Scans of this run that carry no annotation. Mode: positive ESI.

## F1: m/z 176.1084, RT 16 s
* MZ=70.073 y=100
* MZ=71.077 y=4
* MZ=84.089 y=7
* MZ=86.068 y=3
* MZ=87.051 y=5
* MZ=98.067 y=15
* MZ=113.078 y=61
* MZ=114.062 y=8
* MZ=116.078 y=8
* MZ=130.099 y=4
* MZ=159.082 y=13

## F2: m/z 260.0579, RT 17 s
* MZ=84.089 y=38
* MZ=101.014 y=33
* MZ=104.114 y=18
* MZ=119.026 y=43
* MZ=129.010 y=69
* MZ=131.026 y=18
* MZ=133.040 y=17
* MZ=143.025 y=27
* MZ=147.020 y=100
* MZ=155.026 y=17
* MZ=159.018 y=22
* MZ=161.035 y=40
* MZ=173.036 y=28
* MZ=219.041 y=20

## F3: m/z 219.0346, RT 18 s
* MZ=101.015 y=46
* MZ=113.015 y=10
* MZ=119.025 y=100
* MZ=121.023 y=9
* MZ=129.010 y=65
* MZ=131.025 y=36
* MZ=137.035 y=35
* MZ=143.025 y=29
* MZ=147.020 y=97
* MZ=149.018 y=15
* MZ=149.035 y=13
* MZ=159.020 y=12
* MZ=161.035 y=32
* MZ=173.035 y=11

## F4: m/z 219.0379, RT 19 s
* MZ=84.967 y=15
* MZ=101.015 y=55
* MZ=113.015 y=14
* MZ=119.025 y=86
* MZ=129.009 y=63
* MZ=131.025 y=32
* MZ=137.035 y=33
* MZ=143.025 y=22
* MZ=147.020 y=100
* MZ=149.019 y=14
* MZ=149.033 y=15
* MZ=161.036 y=31
* MZ=163.000 y=17
* MZ=173.035 y=14

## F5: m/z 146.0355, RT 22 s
* MZ=84.052 y=34
* MZ=84.088 y=100
* MZ=84.967 y=17
* MZ=85.091 y=4
* MZ=86.105 y=4
* MZ=98.988 y=5
* MZ=102.976 y=5
* MZ=105.010 y=5
* MZ=116.994 y=7
* MZ=121.022 y=4
* MZ=123.020 y=4
* MZ=128.056 y=5
* MZ=135.001 y=5

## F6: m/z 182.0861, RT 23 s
* MZ=91.061 y=100
* MZ=92.064 y=7
* MZ=95.056 y=47
* MZ=105.051 y=11
* MZ=107.055 y=18
* MZ=118.072 y=8
* MZ=119.055 y=53
* MZ=123.050 y=51
* MZ=131.025 y=12
* MZ=136.081 y=74
* MZ=147.051 y=7
* MZ=149.035 y=9
* MZ=156.980 y=6
* MZ=174.990 y=8

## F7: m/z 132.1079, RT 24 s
* MZ=69.078 y=17
* MZ=71.080 y=5
* MZ=84.089 y=12
* MZ=84.967 y=5
* MZ=86.104 y=100
* MZ=98.982 y=6
* MZ=107.009 y=7

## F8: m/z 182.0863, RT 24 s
* MZ=91.061 y=100
* MZ=92.064 y=5
* MZ=95.057 y=43
* MZ=98.982 y=6
* MZ=103.060 y=5
* MZ=105.051 y=10
* MZ=107.055 y=21
* MZ=118.071 y=8
* MZ=119.055 y=59
* MZ=123.050 y=56
* MZ=131.024 y=8
* MZ=136.082 y=78
* MZ=147.050 y=8
* MZ=149.035 y=10

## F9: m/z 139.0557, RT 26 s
* MZ=77.046 y=4
* MZ=81.052 y=4
* MZ=91.062 y=4
* MZ=93.052 y=100
* MZ=94.049 y=5
* MZ=95.067 y=12
* MZ=103.060 y=7
* MZ=105.051 y=4
* MZ=110.041 y=29
* MZ=119.042 y=28
* MZ=121.045 y=51
* MZ=121.072 y=5
* MZ=137.052 y=47
* MZ=139.056 y=18

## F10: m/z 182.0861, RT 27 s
* MZ=91.061 y=100
* MZ=92.065 y=5
* MZ=95.056 y=51
* MZ=105.051 y=14
* MZ=107.056 y=20
* MZ=109.072 y=5
* MZ=118.071 y=7
* MZ=119.055 y=59
* MZ=123.050 y=46
* MZ=131.025 y=4
* MZ=136.081 y=65
* MZ=137.084 y=6
* MZ=147.049 y=5
* MZ=149.036 y=6

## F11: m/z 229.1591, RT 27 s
* MZ=70.073 y=19
* MZ=96.087 y=8
* MZ=100.083 y=13
* MZ=114.061 y=14
* MZ=114.097 y=7
* MZ=124.081 y=6
* MZ=136.107 y=7
* MZ=142.092 y=97
* MZ=143.025 y=8
* MZ=149.112 y=7
* MZ=205.022 y=8
* MZ=209.134 y=7
* MZ=227.143 y=23
* MZ=229.159 y=100

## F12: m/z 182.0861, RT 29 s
* MZ=77.047 y=4
* MZ=91.061 y=100
* MZ=92.064 y=5
* MZ=95.056 y=46
* MZ=105.052 y=14
* MZ=107.056 y=18
* MZ=118.071 y=8
* MZ=119.055 y=55
* MZ=123.050 y=44
* MZ=131.024 y=4
* MZ=136.081 y=63
* MZ=137.084 y=4
* MZ=147.049 y=8
* MZ=149.036 y=3

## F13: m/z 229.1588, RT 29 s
* MZ=70.074 y=25
* MZ=96.088 y=7
* MZ=100.082 y=23
* MZ=114.062 y=10
* MZ=116.076 y=8
* MZ=119.025 y=8
* MZ=135.097 y=9
* MZ=136.104 y=7
* MZ=137.113 y=6
* MZ=142.092 y=100
* MZ=149.113 y=14
* MZ=205.027 y=7
* MZ=227.142 y=31
* MZ=229.159 y=79

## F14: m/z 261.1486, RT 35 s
* MZ=84.052 y=22
* MZ=84.088 y=100
* MZ=86.103 y=78
* MZ=119.026 y=21
* MZ=129.008 y=15
* MZ=130.057 y=29
* MZ=132.107 y=16
* MZ=147.018 y=43
* MZ=148.066 y=17
* MZ=166.077 y=27
* MZ=168.107 y=19
* MZ=195.117 y=40
* MZ=213.126 y=27
* MZ=254.061 y=25

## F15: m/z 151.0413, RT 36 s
* MZ=68.990 y=30
* MZ=87.000 y=60
* MZ=88.997 y=10
* MZ=96.996 y=15
* MZ=98.983 y=11
* MZ=100.030 y=25
* MZ=105.010 y=100
* MZ=106.012 y=13
* MZ=110.015 y=22
* MZ=110.041 y=22
* MZ=118.041 y=13
* MZ=123.020 y=50
* MZ=128.026 y=39
* MZ=146.035 y=28

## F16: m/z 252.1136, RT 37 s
* MZ=84.087 y=4
* MZ=110.077 y=3
* MZ=136.067 y=100
* MZ=137.052 y=23
* MZ=148.064 y=4
* MZ=149.076 y=3
* MZ=162.065 y=3
* MZ=162.083 y=11
* MZ=188.060 y=5
* MZ=192.057 y=7
* MZ=201.023 y=5
* MZ=203.059 y=4
* MZ=219.034 y=4
* MZ=234.959 y=4

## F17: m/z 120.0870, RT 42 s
* MZ=77.046 y=43
* MZ=91.060 y=41
* MZ=92.063 y=7
* MZ=93.074 y=6
* MZ=95.056 y=40
* MZ=102.054 y=13
* MZ=103.060 y=100
* MZ=104.063 y=12
* MZ=105.051 y=78
* MZ=106.054 y=7
* MZ=117.062 y=5
* MZ=118.071 y=9
* MZ=120.087 y=23

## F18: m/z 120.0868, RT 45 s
* MZ=77.046 y=32
* MZ=78.050 y=4
* MZ=91.061 y=60
* MZ=92.064 y=5
* MZ=93.070 y=3
* MZ=95.056 y=43
* MZ=96.057 y=2
* MZ=102.052 y=9
* MZ=103.061 y=100
* MZ=104.062 y=5
* MZ=105.051 y=75
* MZ=106.055 y=5
* MZ=118.074 y=9
* MZ=120.086 y=18

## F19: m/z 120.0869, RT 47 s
* MZ=77.047 y=27
* MZ=91.061 y=51
* MZ=93.067 y=5
* MZ=95.056 y=62
* MZ=96.058 y=4
* MZ=102.053 y=16
* MZ=103.061 y=100
* MZ=104.065 y=10
* MZ=105.052 y=98
* MZ=106.054 y=4
* MZ=117.065 y=3
* MZ=118.072 y=9
* MZ=120.088 y=23

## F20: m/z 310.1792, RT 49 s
* MZ=70.074 y=16
* MZ=84.087 y=10
* MZ=98.066 y=14
* MZ=116.078 y=14
* MZ=120.088 y=12
* MZ=126.059 y=9
* MZ=136.081 y=12
* MZ=150.060 y=11
* MZ=166.091 y=11
* MZ=201.986 y=11
* MZ=213.128 y=100
* MZ=219.995 y=40
* MZ=238.006 y=93
* MZ=256.018 y=43

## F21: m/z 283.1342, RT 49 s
* MZ=84.088 y=18
* MZ=103.059 y=13
* MZ=110.080 y=10
* MZ=120.087 y=100
* MZ=123.097 y=11
* MZ=136.081 y=39
* MZ=145.034 y=11
* MZ=162.057 y=12
* MZ=165.059 y=23
* MZ=177.060 y=15
* MZ=182.088 y=11
* MZ=188.075 y=13
* MZ=263.909 y=18
* MZ=281.207 y=11

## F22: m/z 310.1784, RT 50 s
* MZ=70.072 y=32
* MZ=98.067 y=13
* MZ=116.076 y=19
* MZ=122.065 y=7
* MZ=126.060 y=11
* MZ=136.080 y=17
* MZ=162.062 y=10
* MZ=165.061 y=12
* MZ=213.128 y=100
* MZ=214.129 y=11
* MZ=219.997 y=33
* MZ=238.007 y=75
* MZ=256.018 y=37
* MZ=310.179 y=10

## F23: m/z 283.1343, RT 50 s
* MZ=70.073 y=18
* MZ=84.087 y=20
* MZ=118.072 y=13
* MZ=120.087 y=100
* MZ=130.093 y=13
* MZ=136.082 y=41
* MZ=144.086 y=13
* MZ=146.066 y=40
* MZ=152.064 y=18
* MZ=165.060 y=17
* MZ=177.060 y=16
* MZ=188.074 y=30
* MZ=193.138 y=13
* MZ=236.190 y=15

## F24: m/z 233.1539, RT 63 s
* MZ=74.068 y=77
* MZ=84.087 y=59
* MZ=86.103 y=100
* MZ=124.117 y=12
* MZ=130.091 y=13
* MZ=132.087 y=10
* MZ=132.106 y=46
* MZ=142.130 y=18
* MZ=146.066 y=29
* MZ=169.141 y=12
* MZ=187.148 y=17
* MZ=198.936 y=14
* MZ=203.086 y=10
* MZ=216.946 y=33

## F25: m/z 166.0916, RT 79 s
* MZ=79.062 y=5
* MZ=84.967 y=31
* MZ=91.061 y=8
* MZ=93.075 y=4
* MZ=95.056 y=3
* MZ=102.977 y=6
* MZ=103.061 y=65
* MZ=104.064 y=7
* MZ=105.051 y=9
* MZ=119.079 y=3
* MZ=120.086 y=100
* MZ=121.090 y=5
* MZ=133.985 y=6
* MZ=142.991 y=9

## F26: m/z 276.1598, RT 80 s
* MZ=86.104 y=3
* MZ=132.108 y=4
* MZ=136.083 y=10
* MZ=169.938 y=3
* MZ=198.935 y=13
* MZ=212.927 y=4
* MZ=213.928 y=3
* MZ=216.945 y=15
* MZ=234.956 y=100
* MZ=235.958 y=5
* MZ=236.951 y=9
* MZ=252.966 y=31
* MZ=253.964 y=4
* MZ=254.966 y=4

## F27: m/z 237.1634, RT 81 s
* MZ=86.103 y=6
* MZ=107.055 y=84
* MZ=120.086 y=12
* MZ=168.929 y=6
* MZ=169.939 y=10
* MZ=183.918 y=9
* MZ=186.939 y=6
* MZ=198.935 y=11
* MZ=201.925 y=8
* MZ=203.942 y=16
* MZ=204.950 y=6
* MZ=216.945 y=18
* MZ=220.136 y=13
* MZ=234.955 y=100

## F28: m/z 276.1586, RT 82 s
* MZ=84.968 y=2
* MZ=86.102 y=4
* MZ=110.080 y=2
* MZ=136.082 y=10
* MZ=143.122 y=3
* MZ=183.916 y=3
* MZ=198.935 y=7
* MZ=213.926 y=4
* MZ=216.945 y=15
* MZ=230.937 y=3
* MZ=234.956 y=100
* MZ=235.955 y=9
* MZ=236.953 y=6
* MZ=252.966 y=33

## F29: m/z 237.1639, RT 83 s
* MZ=72.088 y=10
* MZ=107.055 y=70
* MZ=120.087 y=7
* MZ=149.064 y=10
* MZ=169.938 y=10
* MZ=183.917 y=10
* MZ=186.939 y=11
* MZ=198.935 y=11
* MZ=201.927 y=7
* MZ=203.942 y=9
* MZ=204.948 y=7
* MZ=216.945 y=15
* MZ=220.139 y=14
* MZ=234.955 y=100

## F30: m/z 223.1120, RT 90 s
* MZ=84.089 y=5
* MZ=103.062 y=7
* MZ=107.055 y=8
* MZ=120.086 y=100
* MZ=131.055 y=5
* MZ=137.114 y=13
* MZ=149.016 y=8
* MZ=149.064 y=6
* MZ=149.114 y=7
* MZ=160.117 y=6
* MZ=166.092 y=6
* MZ=174.989 y=10
* MZ=176.985 y=7
* MZ=184.973 y=13

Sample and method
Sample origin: Mus musculus
Acquired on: impact
Preparation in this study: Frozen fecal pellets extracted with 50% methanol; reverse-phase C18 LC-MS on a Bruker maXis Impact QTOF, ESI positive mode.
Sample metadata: health: Chagas disease (infected); material: feces; time: day 14 post-infection; extract: 50% methanol; latitude and longitude as deposited: 32.84 N, 117.26 W; method: LC-MS C18 positive ESI, maXis Impact; treatment: Trypanosoma cruzi infection (CL+Luc); infection phase: post
MassIVE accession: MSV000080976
